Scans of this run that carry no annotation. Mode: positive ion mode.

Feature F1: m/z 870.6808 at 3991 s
strong (>30%): 184.0172
medium (5-30%): 842.4720 587.7587
weak (<5%): 853.2639 841.4729 811.5992 810.5170 613.6527 606.5281 599.6483 588.6935 492.5009

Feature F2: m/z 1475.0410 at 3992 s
strong (>30%): 900.6053 899.6017 881.5599 876.6100 875.6538 874.5035 873.5250 872.5544 871.5763 853.5200
medium (5-30%): 901.4611 897.6564 882.5798 879.4740 854.5458 603.7134 602.5717 601.6418 600.5690 599.7598 576.5916 575.5564

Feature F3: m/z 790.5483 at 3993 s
strong (>30%): 605.6634 183.9936
medium (5-30%): 772.7634 731.6603 649.7532 591.4374
weak (<5%): 709.5642 676.6396 674.8011 667.0182 663.4602 648.7921 644.6927 606.4849 493.5951 406.3516 184.9976

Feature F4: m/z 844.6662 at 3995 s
strong (>30%): 184.0284
medium (5-30%): 826.4343 815.5237 785.6090 762.8896 759.6317 664.4601 616.5686 600.4788 593.3812 591.1335 562.7839 520.5803 340.9792
weak (<5%): 817.7656 746.3373 646.5743 574.4714 561.6624 496.5358 479.2241 454.2800

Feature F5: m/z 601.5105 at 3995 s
strong (>30%): 601.5101
medium (5-30%): 265.2486 263.2330 149.1302 135.1148 123.1151 121.0994 109.0997 97.0999 95.0843
weak (<5%): 247.2384 245.2228 175.1454 163.1457 161.1301 151.1459 147.1146 137.1305 133.0993 111.1153 107.0840 93.0686

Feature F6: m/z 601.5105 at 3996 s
strong (>30%): 545.4325 321.2473 319.3018 265.2343 263.1834
medium (5-30%): 583.0464 527.5854 509.5418 339.3529 320.2480 247.2188 245.1914 215.1367 203.1467 201.1337 191.1241 189.0750 177.1842 161.0973 159.0428 149.1676 135.0559

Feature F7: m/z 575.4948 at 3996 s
strong (>30%): 575.4948 135.1148 121.0994 109.0997 97.0999 95.0843
medium (5-30%): 265.2486 263.2332 247.2385 237.2176 219.2074 177.1609 163.1457 153.1251 151.1458 149.1302 137.1304 123.1151 111.1152 111.0788 107.0841 93.0686

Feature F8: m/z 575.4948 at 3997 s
strong (>30%): 313.3745 265.1912 237.1886
medium (5-30%): 573.3636 557.5375 547.4102 501.6859 483.5350 339.4221 323.2134 321.3295 319.2780 293.2205 277.2519 266.3073 263.2224 247.2060 219.2537 165.1922 149.1434 137.0786 135.0691

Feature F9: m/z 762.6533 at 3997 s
strong (>30%): 184.0707
medium (5-30%): 601.5107 465.3875 463.3720 185.0743 135.1150 127.1101 123.1153 121.0996 109.0998 95.0844
weak (<5%): 265.2491 263.2332 186.0751 163.1460 149.1305 137.1307 133.0994 124.9982 107.0842 97.1000 93.0688

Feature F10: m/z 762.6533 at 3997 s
strong (>30%): 184.0575
medium (5-30%): 745.0773 744.1842 735.8083 734.5162 682.8667 665.8555 646.2857 639.6175 608.4546 587.6493 579.7014 510.5597 506.5916 496.9256 480.3153 424.0374 356.2560 353.1854 341.2695 337.0881 185.0573

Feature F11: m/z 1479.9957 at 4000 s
strong (>30%): 274.9649
medium (5-30%): 605.5307 604.5287 603.5220 602.5133 601.5114 275.9690 265.2481 256.9544 95.0842
weak (<5%): 1297.8308 1269.1205 276.9702 266.2514 195.0007 184.0710 176.9893 135.1151 121.0993 109.0999 97.0995

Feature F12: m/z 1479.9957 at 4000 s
strong (>30%): 878.5681 877.5852 876.6066 875.5825 603.6103
medium (5-30%): 879.5701 859.5863 605.5964 604.6147 602.6042 601.6340
weak (<5%): 860.5903 858.5630 857.6290

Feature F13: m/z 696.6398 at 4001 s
strong (>30%): 678.6658 311.2899
medium (5-30%): 696.6375 312.3216 294.3113
weak (<5%): 660.6558 384.3783 313.2689 133.0839 109.0994 97.0998 95.0842

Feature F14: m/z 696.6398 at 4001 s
strong (>30%): 679.6584 678.7709 661.7197 423.3966 311.2611
medium (5-30%): 313.2498
weak (<5%): 660.7141 395.4125 341.3652 312.2931

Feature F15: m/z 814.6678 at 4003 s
strong (>30%): 796.9424 184.1002
medium (5-30%): 778.6180 762.0784 759.3750 750.6111 741.6952 702.3027 607.5905 572.5768 558.5444 546.4376 534.4934 508.6027 489.2526 481.3152 466.4477 454.3734 418.2827 313.3297 309.2493 272.9554

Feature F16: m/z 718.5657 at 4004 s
strong (>30%): 183.9747
medium (5-30%): 700.8097 577.6414
weak (<5%): 701.6866 699.9933 593.4421 478.4274 452.4623

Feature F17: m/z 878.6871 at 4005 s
strong (>30%): 819.6588 183.9819
medium (5-30%): 835.6774 818.7799 737.7239 604.5718
weak (<5%): 860.6445 695.7336 673.8395 592.6248

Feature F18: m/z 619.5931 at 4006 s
strong (>30%): 111.1152 97.0998 95.0842
medium (5-30%): 137.1301 135.1148 125.1306 123.1149 121.0994 109.0996
weak (<5%): 316.8935 297.2737 257.2425 239.2319 149.1302 107.0841 93.0686

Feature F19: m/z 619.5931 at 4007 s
strong (>30%): 363.3623 345.3921
medium (5-30%): 601.6462 391.4183 379.3807 377.4019 297.2628 281.2440 263.3006 219.2018 137.0609
weak (<5%): 373.4275 309.2754 261.2528 247.2817 225.2722 205.1517 169.1436 163.1113 151.1582 149.0943 135.0871

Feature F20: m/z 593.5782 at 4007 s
strong (>30%): 593.5770 310.3058 109.0997 95.0843
medium (5-30%): 353.3366 327.3327 309.3215 297.2742 257.2439 239.2333 141.1618 137.1306 127.1461 125.1304 123.1152 113.1309 111.1153 99.1156 97.0999
weak (<5%): 399.9914 398.9893 151.1462

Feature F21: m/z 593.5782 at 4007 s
strong (>30%): 575.6389 337.3825 309.3807 281.2924 169.2182 155.1765
medium (5-30%): 574.8157 455.5234 354.2788 353.2907 341.1783 339.2887 325.3041 320.3752 319.2548 298.3712 263.2793 225.2279 211.1751 197.2341 141.1245 127.0926

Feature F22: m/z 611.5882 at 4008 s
strong (>30%): 593.6786 568.4417 514.1165 446.2953 399.3632 381.4279 145.0795
medium (5-30%): 594.4254 497.2676 378.3423 354.6681

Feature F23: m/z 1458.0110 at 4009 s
strong (>30%): 1441.4077 1440.4420 1434.0201 1401.8402 1367.3306 1362.9249 1341.2513 1317.1067 1214.4883 1121.2356 1097.1743 895.8921 882.5177 878.8074 854.5028 853.5828 851.8079 849.3770 839.7338 693.6790 577.7432 435.4907

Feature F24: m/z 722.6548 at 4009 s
strong (>30%): 184.0702
medium (5-30%): 186.0747 185.0738
weak (<5%): 356.3473 338.3369 310.3065 124.9976

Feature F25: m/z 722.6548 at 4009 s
strong (>30%): 705.7046 687.6726 423.4053 339.2345
medium (5-30%): 704.6642 449.4185 341.3567 313.2841 185.0344 184.0271
weak (<5%): 706.6416 688.8322 451.5168 421.4352 364.2906 359.3695 186.0683

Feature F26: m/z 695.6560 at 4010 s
strong (>30%): 679.5344 678.5433 677.4539 311.3296
medium (5-30%): 686.1261 665.3077 663.3945 660.5865 650.6626 639.4443 636.8196 635.7305 597.6082 571.6719 551.6008 443.4575 442.3666 439.4421 422.3864 373.3379 339.3842
weak (<5%): 638.4404

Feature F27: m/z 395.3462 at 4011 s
strong (>30%): 395.3462
medium (5-30%): 321.3104 303.3001 149.1302 135.1148 123.1151 121.0994 111.1153 109.0997 107.0841 97.0999 95.0843
weak (<5%): 177.1613 163.1456 153.1251 139.1098 137.1306 125.1305 125.0944 111.0788 97.0636 93.0686

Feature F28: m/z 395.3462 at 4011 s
strong (>30%): 321.3121
medium (5-30%): 378.2819 377.3238 322.3266 261.2186 191.1933 149.1400 135.1245 123.1368 111.0374 109.1275 97.1290 95.0876
weak (<5%): 339.3024 304.0565 265.3135 219.1547 207.0755 193.1973 185.0493 151.1528 121.0900

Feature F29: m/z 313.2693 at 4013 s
strong (>30%): 313.2687 95.0842
medium (5-30%): 257.2435 239.2334 123.1150 109.0996 97.0998
weak (<5%): 201.1814 173.1509 165.1605 151.1457 149.1307 145.1199 137.1304 125.0936 121.0994 117.0891 111.1150 103.0740 101.0583 93.0685 91.0532

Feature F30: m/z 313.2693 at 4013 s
strong (>30%): 257.2054 239.1652
medium (5-30%): 295.2585 221.2552 151.1341 137.0685 125.1196 123.0952 109.0326 97.0558 95.1244 83.1062
weak (<5%): 201.0889 165.1206 103.1340 67.0975

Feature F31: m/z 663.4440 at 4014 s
strong (>30%): 607.3984
medium (5-30%): 645.6834 551.3617
weak (<5%): 644.9786 608.0650 395.4091 339.2894

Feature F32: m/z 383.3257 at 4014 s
strong (>30%): 366.3541 327.0479
medium (5-30%): 367.2041 356.3116 349.3776 342.1184 328.3088 318.2031 310.3583 299.3636 298.2531 285.1982 271.1425 256.2950 255.0882 224.0179 201.0446 189.1946 188.1950 172.1784 162.1460 157.1320

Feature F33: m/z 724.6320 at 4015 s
strong (>30%): 563.4941 549.4787 479.4012 465.3861 453.3860 451.3710 439.3716 425.3558 361.2683 109.0997 95.0842
medium (5-30%): 535.4629 364.2556 239.2329 211.2021 141.1253 137.1305 135.1148 127.1099 123.1150 121.0994 97.0998

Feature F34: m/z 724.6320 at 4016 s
strong (>30%): 707.6683 563.5510 549.5281 479.4186 453.4128 451.4413 439.4229 425.3883
medium (5-30%): 706.7084 689.6749 681.5521 666.5652 535.5271 521.5959 507.4495 467.4465 465.4384 411.3904 364.2727 361.2974
weak (<5%): 481.5295 437.3621

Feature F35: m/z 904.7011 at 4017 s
strong (>30%): 845.6409 184.0067
medium (5-30%): 887.4479 886.6484 861.6145 848.8444 846.7264 844.6700 843.7238 823.0823 822.4261 817.6050 763.9767 758.7021 640.6716 620.6877 592.5078 591.6641 587.5432 521.4039 520.6449 464.4588

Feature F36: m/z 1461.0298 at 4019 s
strong (>30%): 1444.2382 1442.8274 1429.2634 1402.8859 1304.1776 886.8140 884.6410 878.6598 861.5734 842.7957 636.2395 605.6409 603.6001
medium (5-30%): 1443.5714 1413.1764 1399.2540 1332.8320 868.4773 643.2927 602.5605 593.2810 487.1107

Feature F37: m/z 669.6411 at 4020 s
strong (>30%): 651.6813
medium (5-30%): 652.6021 637.4122 633.6148 611.7997 611.0887 481.4269 312.2647 284.2267 283.2752
weak (<5%): 661.5332 649.8037 640.3533 634.5833 612.5632 595.5666 572.5092 555.4880 549.6271 327.1642 315.2591 265.2491

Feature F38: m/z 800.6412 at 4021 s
strong (>30%): 782.9344 184.0956
medium (5-30%): 764.9570 741.9491 741.3250 676.8862 560.5714 548.4963 547.4608 538.6734 518.7007 409.2202 392.3463 198.2061
weak (<5%): 797.8180 786.8896 771.3683 726.1078 724.3813 674.6948 497.4992 382.0400

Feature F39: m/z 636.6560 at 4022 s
strong (>30%): 618.6447 268.2957
medium (5-30%): 636.6558 368.3831 286.3062
weak (<5%): 97.1000

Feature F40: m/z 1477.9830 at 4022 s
strong (>30%): 603.5244 601.5094 274.9648
medium (5-30%): 265.2484 256.9544 95.0842
weak (<5%): 877.4813 875.4657 602.5109 263.2332 195.0009 176.9894 135.1147 123.1151 121.0992 109.0996 97.0997

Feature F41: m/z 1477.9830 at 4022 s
strong (>30%): 877.5443 875.5419 603.5928 601.5526
medium (5-30%): 876.5737 857.6031 602.5518
weak (<5%): 878.5122 874.7118 873.6338 859.5956

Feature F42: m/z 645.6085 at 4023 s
strong (>30%): 111.1152 109.0997 97.0999 95.0843
medium (5-30%): 645.6034 163.1455 151.1460 149.1300 137.1305 135.1148 125.1305 123.1151 121.0994 107.0841 93.0686
weak (<5%): 319.2957 265.2514 219.2075 177.1618 161.1301 147.1141 105.0687

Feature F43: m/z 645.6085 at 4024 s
strong (>30%): 627.6127 391.4079 389.3782 363.4359
medium (5-30%): 628.4720 375.4113 373.3965 371.3752 345.3909 333.3943 321.3914 309.2978 307.2789 301.3123 265.2831 253.2802 247.2116 219.2053 207.1644 205.2188 191.1772 163.1076

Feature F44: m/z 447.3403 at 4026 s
strong (>30%): 289.1001 141.1463
medium (5-30%): 430.5066 429.3813 387.2749 307.2852 288.3492 149.0080 99.1014
weak (<5%): 439.8441 432.2146 391.2576 389.0986 388.3301 362.4300 361.1328 323.1476 309.3119 140.1322

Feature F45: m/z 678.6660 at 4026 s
strong (>30%): 661.5422 660.6970
medium (5-30%): 662.5496
weak (<5%): 642.7370 622.3768 618.5192 328.3624

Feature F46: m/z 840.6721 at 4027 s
strong (>30%): 781.7874
medium (5-30%): 823.5582 821.9813 820.4934 804.1375 780.7976 616.6679 585.6582 583.3926 527.4908 510.6021 502.4780 474.3936 444.5425 441.3791 184.1594 183.0954
weak (<5%): 785.3962 667.5621 660.9718 517.4707 488.2956

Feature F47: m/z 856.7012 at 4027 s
strong (>30%): 838.4019 184.0270
medium (5-30%): 847.1198 839.8499 839.1791 828.9916 813.6915 797.8604 715.7919 633.6030 624.5483 600.1926 576.5538 575.4465 546.3723 528.4239 525.5152 505.4498 504.6823 498.5413 186.0251 185.0671

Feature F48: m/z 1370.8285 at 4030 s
strong (>30%): 1354.2932 1353.3896 1336.6816 1327.8112 1317.0573 1271.5845 1265.0092 1227.8298 1197.9185 1180.0205 978.5118 916.3993 826.5571 702.3893 673.7908
medium (5-30%): 1354.9666 1311.8251 1291.7485 1003.5723 871.6422 813.8870 669.5632

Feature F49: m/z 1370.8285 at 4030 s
strong (>30%): 1370.8253 1352.6859 1243.8674 1242.6008
medium (5-30%): 1353.6124 1346.8867 1334.3914 1328.0631 1326.0631 1311.1880 1300.7500 1279.9930 1236.2134 1195.3257 1188.9362 1133.7874 969.5442 826.4863 742.6893 661.4339 557.3014 429.4468

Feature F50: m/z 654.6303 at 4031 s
strong (>30%): 637.4910 636.6773 598.9890
medium (5-30%): 623.3444 619.7584 613.4841 609.6979 597.5421 595.5907 594.9659 577.2334 575.6021 539.6184 466.3174 453.2837 439.1037 370.3711 369.2702 367.3707 353.9018 339.6507 325.3978

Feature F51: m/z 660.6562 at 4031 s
strong (>30%): 265.2681 264.2646
medium (5-30%): 292.2949 283.2783 282.2749 253.2682 252.2649 95.0843
weak (<5%): 397.4157 293.2988 135.1149 123.1151 121.0995 109.0997 97.0999

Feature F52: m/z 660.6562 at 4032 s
strong (>30%): 643.7121 264.2481
medium (5-30%): 631.7546 265.2704
weak (<5%): 644.7335 425.3879 397.4586 283.2480 282.3437

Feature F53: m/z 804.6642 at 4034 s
strong (>30%): 183.9934
medium (5-30%): 185.9856 185.0102
weak (<5%): 787.0348 663.6985

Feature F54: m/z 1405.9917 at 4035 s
strong (>30%): 1387.8142
medium (5-30%): 1388.7156 1371.1757 1362.0773 1346.9846 1296.6782 1280.3007 1254.9692 1231.7836 1160.4504 1149.6637 1110.9674 1074.1685 1055.5996 855.3884 837.9729 824.8739 817.5547 796.5177 766.8163 736.6415 577.6301

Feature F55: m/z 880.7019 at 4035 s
strong (>30%): 821.6230 183.9672
medium (5-30%): 862.7925 837.7300 739.7908 592.6434 184.9735
weak (<5%): 852.4651 782.7841 697.7299 599.4098 579.7117 578.5979 577.6632

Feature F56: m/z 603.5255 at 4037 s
strong (>30%): 603.5255 265.2488 135.1149 121.0995 109.0998 97.1000 95.0844
medium (5-30%): 247.2385 165.1615 163.1458 153.1252 151.1459 149.1303 137.1305 123.1152 111.1154 107.0841 93.0687
weak (<5%): 177.1612 125.1307 111.0791 97.0636

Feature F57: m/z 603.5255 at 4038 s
strong (>30%): 265.2473
medium (5-30%): 529.6055 321.3645 247.2459
weak (<5%): 585.9841 567.6833 547.6487 530.6445 323.3311 319.2773 313.2337 266.2724 264.1976 263.2043 237.1818 207.1599 191.2160 179.2042 165.1433 149.0856 137.1402 135.1521

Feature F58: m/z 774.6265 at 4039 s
strong (>30%): 184.0735
weak (<5%): 731.6787 629.8536 185.0935

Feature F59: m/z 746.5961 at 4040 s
strong (>30%): 184.0225
medium (5-30%): 729.6652 185.0729
weak (<5%): 738.5208 728.8826 563.6140 538.2506 463.4354

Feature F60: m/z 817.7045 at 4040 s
strong (>30%): 799.8403 693.7206 184.0829
medium (5-30%): 801.6935 787.7789 761.2220 719.6387 673.6653 633.3829 628.4087 617.2803 615.7090 591.4485 590.8300 569.5592 565.3439 564.2006 563.3967 553.0441 536.7230 535.4698 486.8647

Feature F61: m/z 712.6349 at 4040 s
strong (>30%): 495.4332 467.4021 439.3718 109.0996 95.0843
medium (5-30%): 523.4639 239.2330 211.2021 183.1712 165.1614 155.1406 137.1304 123.1151 111.1152 97.0999
weak (<5%): 313.2701 285.2373 257.2068 193.1916 151.1457 127.1102 125.1307

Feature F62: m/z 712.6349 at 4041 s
strong (>30%): 695.6533 523.5144 495.5840 467.4828 439.4694
medium (5-30%): 704.2765 696.6553 695.0115 653.5005 651.9133 641.4323 639.7938 623.5232 614.1737 599.3831 527.3910 513.2156 440.4838 425.3422 407.3268 402.3062 319.1696

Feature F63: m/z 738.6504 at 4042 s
strong (>30%): 549.4793 521.4479 493.4177 467.4022 465.3870 439.3718 95.0843
medium (5-30%): 577.5103 265.2486 237.2178 211.2022 183.1714 155.1407 137.1304 135.1149 123.1151 121.0994 111.1152 109.0997 97.0999
weak (<5%): 495.4338 149.1302

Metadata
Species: Homo sapiens
Mass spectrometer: LTQ Orbitrap Velos
Extract: MPLEx chloroform/methanol, organic phase (lipids)
Treatment: pandemic H1N1 influenza virus (Cal04)
Time: 48 h
Material: cultured lung cells, lipid extract
Method: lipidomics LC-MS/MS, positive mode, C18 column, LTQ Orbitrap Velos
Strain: Calu-3
Data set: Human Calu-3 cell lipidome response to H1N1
